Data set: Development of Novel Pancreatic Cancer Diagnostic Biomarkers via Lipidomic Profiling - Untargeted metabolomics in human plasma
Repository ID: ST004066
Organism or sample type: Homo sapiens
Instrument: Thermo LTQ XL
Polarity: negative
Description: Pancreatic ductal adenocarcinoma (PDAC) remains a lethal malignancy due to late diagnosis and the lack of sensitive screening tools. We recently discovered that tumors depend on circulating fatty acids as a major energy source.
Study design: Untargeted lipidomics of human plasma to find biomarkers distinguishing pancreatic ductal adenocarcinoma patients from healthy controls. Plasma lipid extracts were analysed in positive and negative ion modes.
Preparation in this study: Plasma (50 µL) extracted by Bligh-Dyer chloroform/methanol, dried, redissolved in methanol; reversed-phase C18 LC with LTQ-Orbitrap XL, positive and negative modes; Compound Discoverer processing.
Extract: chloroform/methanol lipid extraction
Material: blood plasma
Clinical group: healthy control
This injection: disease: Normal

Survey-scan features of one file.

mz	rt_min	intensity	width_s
157.0	6.45	2.1e4	18
131.1	6.45	1.5e4	32
239.0	6.45	1.4e4	12
130.0	6.45	1.3e4	7
215.2	6.46	1.3e4	6
580.5	6.54	2.1e4	5
733.5	6.58	6.5e4	6
774.5	6.58	4.5e4	8
91.0	6.60	2.0e4	67
138.0	6.61	2.1e4	56
800.5	6.67	3.0e4	6
824.5	6.74	1.4e5	9
129.0	6.76	1.8e4	11
155.0	6.80	3.4e4	21
239.1	6.80	1.6e4	23
850.6	6.80	1.2e4	8
251.1	6.81	1.1e4	8
800.5	6.85	4.6e4	7
826.6	6.85	3.4e4	6
737.5	6.93	1.4e4	5
747.6	6.94	3.8e5	8
115.2	6.97	1.2e4	9
750.5	7.00	9.3e3	5
251.1	7.03	8.0e3	6
159.1	7.05	8.5e3	3
850.6	7.07	1.3e5	9
762.5	7.07	1.7e4	5
115.2	7.07	1.2e4	24
773.6	7.12	1.7e4	5
776.5	7.13	5.0e4	5
239.1	7.13	9.8e3	16
826.6	7.21	1.6e5	8
582.5	7.21	2.3e4	7
251.1	7.22	7.7e3	6
852.6	7.27	1.2e4	10
239.1	7.31	7.3e3	6
802.6	7.33	2.2e5	14
129.0	7.33	2.7e4	41
803.6	7.37	1.1e5	14
746.5	7.45	1.5e4	6
250.1	7.49	7.2e4	38
159.1	7.49	1.3e4	30
187.1	7.50	1.4e4	37
239.1	7.50	1.4e4	8
138.0	7.50	1.2e4	4
181.0	7.51	1.3e4	4
233.2	7.51	1.2e4	57
852.6	7.58	3.5e4	7
810.6	7.58	1.8e4	5
828.6	7.60	8.8e4	17
103.0	7.62	2.6e4	41
722.5	7.68	1.1e5	5
495.3	7.68	7.9e4	11
469.3	7.68	5.6e4	6
127.0	7.68	3.5e4	13
141.0	7.68	2.6e4	10
395.4	7.70	2.1e4	9
748.5	7.71	2.1e5	8
113.0	7.73	1.4e6	5
750.5	7.77	2.6e4	6
113.0	7.78	1.8e6	4
181.0	7.78	7.0e4	8
698.5	7.78	6.9e4	5
130.0	7.78	4.6e4	8
581.5	7.78	2.0e4	4
139.0	7.79	2.0e4	8
381.4	7.80	2.0e4	5
157.0	7.81	4.7e4	8
249.0	7.81	4.4e4	6
344.0	7.81	4.2e4	15
293.2	7.81	2.1e4	5
111.0	7.83	2.3e4	50
812.6	7.87	2.7e4	6
816.6	7.88	1.8e4	4
138.0	7.88	9.9e3	4
838.6	7.91	1.4e4	5
239.1	7.91	1.3e4	6
775.6	7.92	8.9e4	7
91.0	7.92	1.6e4	43
878.6	7.96	4.0e4	7
778.6	7.96	3.1e4	7
790.5	8.01	9.7e3	3
115.2	8.03	9.8e3	5
806.6	8.05	2.3e4	13
804.6	8.09	1.8e5	13
854.6	8.23	9.8e4	9
115.2	8.23	1.1e4	29
145.8	8.23	9.2e3	17
103.0	8.25	2.4e4	40
233.2	8.25	1.1e4	42
766.5	8.26	1.5e4	7
239.1	8.28	9.3e3	10
181.0	8.30	1.2e4	6
129.0	8.41	2.6e4	47
830.6	8.46	1.7e5	16
742.5	8.46	9.5e3	4
250.1	8.53	6.4e4	114
774.5	8.54	9.5e3	3
157.0	8.63	1.6e4	9
219.0	8.63	1.2e4	12
